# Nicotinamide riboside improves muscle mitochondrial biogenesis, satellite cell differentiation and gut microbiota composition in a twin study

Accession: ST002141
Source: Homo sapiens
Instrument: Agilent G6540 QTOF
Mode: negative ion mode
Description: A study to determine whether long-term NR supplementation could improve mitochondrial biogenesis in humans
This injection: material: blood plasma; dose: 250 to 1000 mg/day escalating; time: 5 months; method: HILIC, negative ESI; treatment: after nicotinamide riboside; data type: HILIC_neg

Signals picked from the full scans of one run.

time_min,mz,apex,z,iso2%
2.40,488.995,9.9e2,-,-
2.40,354.990,9.2e2,-,-
2.40,472.992,9.2e2,-,-
2.40,566.994,8.9e2,-,-
2.40,546.991,8.6e2,-,-
2.41,435.001,9.8e2,-,-
2.41,426.993,8.4e2,-,-
2.41,664.998,8.2e2,-,-
2.42,430.993,1.0e3,-,-
2.42,577.009,9.1e2,-,-
2.42,448.996,9.1e2,-,-
2.42,474.997,8.1e2,-,-
2.42,675.001,8.1e2,-,-
2.43,318.986,1.1e3,-,-
2.43,384.998,8.6e2,-,-
2.43,525.002,8.5e2,-,-
2.43,707.002,8.2e2,-,-
2.44,256.988,1.1e3,-,-
2.44,600.998,9.1e2,-,-
2.44,412.989,9.0e2,-,-
2.44,486.998,8.6e2,-,-
2.44,817.004,8.5e2,-,-
2.44,228.992,8.4e2,-,-
2.44,558.988,8.2e2,-,-
2.45,400.996,1.2e3,-,-
2.45,635.001,1.0e3,-,-
2.45,500.996,9.6e2,-,-
2.45,715.003,9.3e2,-,-
2.46,549.002,1.0e3,-,-
2.46,750.997,9.7e2,-,-
2.46,683.001,9.4e2,-,-
2.46,911.009,9.1e2,-,-
2.46,292.988,8.6e2,-,-
2.46,591.003,8.6e2,-,-
2.46,578.999,8.5e2,-,-
2.46,655.001,8.3e2,-,-
2.46,685.002,8.2e2,-,-
2.46,803.014,8.1e2,-,-
2.47,434.995,1.3e3,-,-
2.47,446.995,1.1e3,-,-
2.47,332.996,9.7e2,-,-
2.47,630.999,9.5e2,-,-
2.47,647.001,8.9e2,-,-
2.47,567.005,8.2e2,-,-
2.47,460.994,8.2e2,-,-
2.48,308.995,1.1e3,-,-
2.48,336.994,1.1e3,-,-
2.48,701.001,1.0e3,-,-
2.48,561.000,9.6e2,-,-
2.48,568.994,9.6e2,-,-
2.48,373.002,9.0e2,-,-
2.48,656.998,8.7e2,-,-
2.48,688.996,8.6e2,-,-
2.48,843.001,8.2e2,-,-
2.48,180.989,8.0e2,-,-
2.49,344.990,1.0e3,-,-
2.49,581.008,9.9e2,-,-
2.49,595.001,9.6e2,-,-
2.49,342.995,8.3e2,-,-
2.49,661.007,8.1e2,-,-
2.50,518.992,1.1e3,-,-
2.50,348.998,1.1e3,-,-
2.50,316.988,1.1e3,-,-
2.50,482.996,1.1e3,-,-
2.50,723.006,9.7e2,-,-
2.50,673.002,9.3e2,-,-
2.50,504.997,9.0e2,-,-
2.50,837.001,8.5e2,-,-
2.50,620.988,8.4e2,-,-
2.50,839.004,8.0e2,-,-
2.51,356.992,1.2e3,-,-
2.51,508.994,1.1e3,-,-
2.51,584.995,1.1e3,-,-
2.51,556.997,1.1e3,-,-
2.51,436.991,1.0e3,-,-
2.51,498.996,1.0e3,-,-
2.51,640.998,9.4e2,-,-
2.51,599.001,8.9e2,-,-
2.51,767.002,8.9e2,-,-
2.51,711.000,8.7e2,-,-
2.51,810.998,8.6e2,-,-
2.51,410.994,8.6e2,-,-
2.51,793.006,8.6e2,-,-
2.51,496.998,8.4e2,-,-
2.52,230.988,9.2e2,-,-
2.52,348.992,9.2e2,-,-
2.52,334.994,9.1e2,-,-
2.52,569.003,8.8e2,-,-
2.52,430.999,8.7e2,-,-
2.52,609.002,8.7e2,-,-
2.52,519.003,8.1e2,-,-
2.53,344.983,1.2e3,-,-
2.53,645.003,9.3e2,-,-
2.53,510.995,8.6e2,-,-
2.53,364.988,8.5e2,-,-
2.53,721.005,8.3e2,-,-
2.53,474.989,8.1e2,-,-
2.55,456.996,1.3e3,-,-
2.55,312.993,1.3e3,-,-
2.55,259.000,1.1e3,-,-
2.55,540.996,1.1e3,-,-
2.55,466.995,1.1e3,-,-
2.55,426.985,1.0e3,-,-
2.55,341.001,9.8e2,-,-
2.55,659.004,8.3e2,-,-
2.55,705.000,8.3e2,-,-
2.56,621.000,9.7e2,-,-
2.56,432.996,9.5e2,-,-
2.56,729.001,9.0e2,-,-
2.56,302.989,8.9e2,-,-
2.56,644.993,8.8e2,-,-
2.56,703.002,8.7e2,-,-
2.56,462.995,8.2e2,-,-
2.56,603.000,8.1e2,-,-
2.56,699.005,8.1e2,-,-
2.57,342.987,1.2e3,-,-
2.57,380.996,8.8e2,-,-
2.57,625.002,8.4e2,-,-
2.58,368.990,1.3e3,-,-
2.58,845.002,9.2e2,-,-
2.58,664.995,8.7e2,-,-
2.58,695.003,8.1e2,-,-
2.59,548.999,9.4e2,-,-
2.59,693.005,9.4e2,-,-
2.59,751.010,8.4e2,-,-
2.60,444.995,1.0e3,-,-
2.60,649.000,9.7e2,-,-
2.60,570.999,8.9e2,-,-
2.60,480.992,8.9e2,-,-
2.60,875.008,8.5e2,-,-
2.61,388.994,1.1e3,-,-
2.61,545.000,1.1e3,-,-
2.61,747.006,8.5e2,-,-
2.61,765.005,8.1e2,-,-
2.62,530.999,1.2e3,-,-
2.62,572.994,9.7e2,-,-
2.62,717.001,8.6e2,-,-
2.62,392.991,8.1e2,-,-
2.63,426.992,1.1e3,-,-
2.63,634.992,1.0e3,-,-
2.63,711.006,8.9e2,-,-
2.63,749.008,8.0e2,-,-
2.64,404.999,1.1e3,-,-
2.64,438.998,1.1e3,-,-
2.64,494.992,9.5e2,-,-
2.64,452.989,8.2e2,-,-
2.64,905.005,8.1e2,-,-
2.65,502.997,1.1e3,-,-
2.65,534.995,1.1e3,-,-
2.65,591.001,9.5e2,-,-
2.65,579.001,9.2e2,-,-
2.65,318.990,8.7e2,-,-
2.66,697.004,1.2e3,-,-
2.66,386.989,1.1e3,-,-
2.66,226.994,9.9e2,-,-
2.66,635.004,9.2e2,-,-
2.67,378.999,9.0e2,-,-
2.67,602.994,8.8e2,-,-
2.67,819.001,8.6e2,-,-
2.67,526.991,8.4e2,-,-
2.67,617.001,8.1e2,-,-
2.68,512.999,9.7e2,-,-
2.68,360.993,8.4e2,-,-
2.68,420.997,8.2e2,-,-
2.69,538.995,1.1e3,-,-
2.69,677.003,9.0e2,-,-
2.70,532.995,1.1e3,-,-
2.70,346.993,1.0e3,-,-
2.70,629.002,9.7e2,-,-
2.70,398.995,9.4e2,-,-
2.70,442.991,9.1e2,-,-
2.70,306.999,8.2e2,-,-
2.71,470.995,1.1e3,-,-
2.71,382.993,9.8e2,-,-
2.71,577.003,9.7e2,-,-
2.71,338.992,9.5e2,-,-
2.72,492.997,1.1e3,-,-
2.72,384.993,1.1e3,-,-
2.72,554.999,1.0e3,-,-
2.72,787.003,8.6e2,-,-
2.72,556.999,8.6e2,-,-
2.73,568.999,1.2e3,-,-
2.73,496.995,9.0e2,-,-
2.73,608.997,8.3e2,-,-
2.74,598.996,1.1e3,-,-
2.74,911.001,9.3e2,-,-
2.74,421.002,9.1e2,-,-
2.74,600.998,9.0e2,-,-
2.74,615.007,8.3e2,-,-
2.75,522.999,1.1e3,-,-
2.75,119.036,1.1e3,-,-
2.75,352.995,1.0e3,-,-
2.75,386.995,1.0e3,-,-
2.75,601.008,9.0e2,-,-
2.75,827.006,8.3e2,-,-
2.76,436.995,9.7e2,-,-
2.76,340.996,8.6e2,-,-
2.76,288.995,8.6e2,-,-
2.77,512.993,9.6e2,-,-
2.77,651.002,9.0e2,-,-
2.77,730.996,8.5e2,-,-
2.78,546.999,1.2e3,-,-
2.78,588.997,1.1e3,-,-
2.78,585.001,1.0e3,-,-
2.78,542.997,9.9e2,-,-
2.78,426.986,9.7e2,-,-
2.78,448.996,9.4e2,-,-
2.78,580.999,8.7e2,-,-
2.79,406.995,1.2e3,-,-
2.79,614.996,9.8e2,-,-
2.80,582.996,1.1e3,-,-
2.80,456.996,1.0e3,-,-
2.80,500.993,9.9e2,-,-
2.80,723.004,9.5e2,-,-
2.80,535.002,9.4e2,-,-
2.80,468.994,9.1e2,-,-
2.80,677.003,8.9e2,-,-
2.80,562.998,8.9e2,-,-
2.80,748.998,8.0e2,-,-
2.81,472.994,1.0e3,-,-
2.81,420.996,9.8e2,-,-
2.81,745.004,9.5e2,-,-
2.81,342.991,9.2e2,-,-
2.81,573.001,8.8e2,-,-
2.81,511.005,8.4e2,-,-
2.81,396.989,8.3e2,-,-
2.81,759.005,8.0e2,-,-
2.82,513.000,8.8e2,-,-
2.82,813.002,8.3e2,-,-
2.83,516.996,1.1e3,-,-
2.83,412.994,1.0e3,-,-
2.83,473.000,9.0e2,-,-
2.83,683.003,8.9e2,-,-
2.83,796.997,8.7e2,-,-
2.84,490.997,1.2e3,-,-
2.84,550.997,1.0e3,-,-
2.84,619.000,1.0e3,-,-
2.84,763.007,9.5e2,-,-
2.85,709.004,1.2e3,-,-
2.85,631.003,9.9e2,-,-
2.85,665.005,9.7e2,-,-
2.85,366.991,9.3e2,-,-
2.85,719.003,8.9e2,-,-
2.85,596.995,8.7e2,-,-
2.85,555.004,8.7e2,-,-
2.85,538.997,8.5e2,-,-
2.86,627.000,1.0e3,-,-
2.86,568.994,1.0e3,-,-
2.86,637.000,1.0e3,-,-
2.86,434.995,9.9e2,-,-
2.86,366.995,9.0e2,-,-
2.86,384.991,8.7e2,-,-
2.86,743.006,8.5e2,-,-
2.86,499.000,8.5e2,-,-
2.87,502.993,1.1e3,-,-
2.87,574.997,9.7e2,-,-
2.87,571.000,8.4e2,-,-
2.87,392.987,8.2e2,-,-
2.87,672.999,8.2e2,-,-
2.88,404.997,1.0e3,-,-
2.88,528.998,9.7e2,-,-
2.88,488.994,9.7e2,-,-
2.88,590.990,9.6e2,-,-
2.88,765.000,8.8e2,-,-
2.88,180.973,8.6e2,-,-
2.88,474.996,8.6e2,-,-
2.89,386.993,1.2e3,-,-
2.89,490.991,9.5e2,-,-
2.89,259.000,9.5e2,-,-
2.89,399.000,9.1e2,-,-
2.89,493.003,8.6e2,-,-
2.89,728.994,8.2e2,-,-
2.90,332.998,1.2e3,-,-
2.90,691.000,1.2e3,-,-
2.90,483.001,1.1e3,-,-
2.90,452.997,1.0e3,-,-
2.90,380.996,1.0e3,-,-
2.90,659.005,1.0e3,-,-
2.90,693.009,8.7e2,-,-
2.90,679.002,8.1e2,-,-
2.91,518.997,9.7e2,-,-
2.91,680.993,9.5e2,-,-
2.91,446.999,8.7e2,-,-
2.91,721.000,8.5e2,-,-
2.91,494.993,8.3e2,-,-
2.91,795.002,8.0e2,-,-
2.92,322.994,1.2e3,-,-
2.92,438.998,1.2e3,-,-
2.92,484.997,1.0e3,-,-
2.92,622.997,9.8e2,-,-
2.92,432.999,9.5e2,-,-
2.92,372.994,9.3e2,-,-
2.92,606.997,8.8e2,-,-
2.92,733.003,8.1e2,-,-
2.93,548.997,1.1e3,-,-
2.93,344.987,1.1e3,-,-
2.93,400.989,1.0e3,-,-
2.93,666.996,1.0e3,-,-
2.93,595.002,9.6e2,-,-
2.93,579.001,9.4e2,-,-
2.93,695.001,9.1e2,-,-
2.93,370.998,8.4e2,-,-
2.93,526.997,8.4e2,-,-
2.94,470.992,1.1e3,-,-
2.94,442.994,1.0e3,-,-
2.94,342.990,9.2e2,-,-
2.94,392.992,9.2e2,-,-
2.95,418.993,1.1e3,-,-
2.95,248.962,1.0e3,-,-
2.95,382.996,9.8e2,-,-
2.95,556.991,9.4e2,-,-
2.95,660.999,8.9e2,-,-
2.95,302.988,8.5e2,-,-
2.95,839.005,8.0e2,-,-
2.96,226.994,1.1e3,-,-
2.96,852.998,8.6e2,-,-
2.96,837.006,8.5e2,-,-
2.97,558.997,1.0e3,-,-
2.97,552.996,9.5e2,-,-
2.97,652.995,8.6e2,-,-
2.97,554.999,8.5e2,-,-
2.97,492.995,8.1e2,-,-
2.98,481.001,1.0e3,-,-
2.98,230.987,8.6e2,-,-
2.98,625.001,8.2e2,-,-
2.98,590.998,8.2e2,-,-
2.99,440.995,1.3e3,-,-
2.99,472.994,1.2e3,-,-
2.99,422.997,1.1e3,-,-
2.99,531.004,1.0e3,-,-
2.99,492.999,8.9e2,-,-
2.99,639.001,8.8e2,-,-
2.99,474.991,8.5e2,-,-
2.99,707.003,8.1e2,-,-
3.00,314.992,1.1e3,-,-
3.00,259.001,1.1e3,-,-
3.00,544.994,9.3e2,-,-
3.00,599.006,9.0e2,-,-
3.00,587.008,8.6e2,-,-
3.00,715.001,8.2e2,-,-
3.01,566.999,1.1e3,-,-
3.01,402.996,1.0e3,-,-
3.01,505.001,9.3e2,-,-
3.01,480.996,9.0e2,-,-
3.01,689.004,8.9e2,-,-
3.02,418.999,1.2e3,-,-
3.02,444.993,1.1e3,-,-
3.02,432.994,1.1e3,-,-
3.02,476.993,1.0e3,-,-
3.02,581.000,9.3e2,-,-
3.02,524.997,9.3e2,-,-
3.02,536.993,9.2e2,-,-
3.02,256.989,8.1e2,-,-
3.02,656.997,8.1e2,-,-
3.03,324.994,1.2e3,-,-
3.03,294.986,1.1e3,-,-
3.03,394.992,1.1e3,-,-
3.03,482.996,1.0e3,-,-
3.03,354.988,8.5e2,-,-
3.03,364.994,8.3e2,-,-
3.04,390.998,1.2e3,-,-
3.04,262.993,1.0e3,-,-
3.04,452.998,1.0e3,-,-
3.04,659.001,9.7e2,-,-
3.04,601.003,9.4e2,-,-
3.04,615.002,9.2e2,-,-
3.04,298.996,9.1e2,-,-
3.04,180.973,8.5e2,-,-
3.04,687.001,8.4e2,-,-
3.04,582.994,8.3e2,-,-
3.04,554.994,8.3e2,-,-
3.04,364.989,8.1e2,-,-
3.04,761.008,8.1e2,-,-
3.05,450.996,1.2e3,-,-
3.05,400.992,1.1e3,-,-
3.05,723.003,8.5e2,-,-
3.05,570.997,8.5e2,-,-
3.06,466.997,1.1e3,-,-
3.06,521.000,1.0e3,-,-
3.06,180.988,1.0e3,-,-
3.06,727.003,1.0e3,-,-
3.06,248.960,9.1e2,-,-
3.06,468.997,8.9e2,-,-
3.06,560.998,8.8e2,-,-
3.06,751.001,8.7e2,-,-
3.07,350.990,1.2e3,-,-
3.07,338.995,9.9e2,-,-
3.07,256.986,9.1e2,-,-
3.07,342.984,8.3e2,-,-
3.09,679.005,1.1e3,-,-
3.09,428.994,1.1e3,-,-
3.09,296.996,1.0e3,-,-
3.09,669.004,9.8e2,-,-
3.09,424.994,9.7e2,-,-
3.09,306.999,9.0e2,-,-
3.09,384.997,8.9e2,-,-
3.09,508.993,8.9e2,-,-
3.09,283.000,8.8e2,-,-
3.09,739.001,8.6e2,-,-
3.09,643.008,8.2e2,-,-
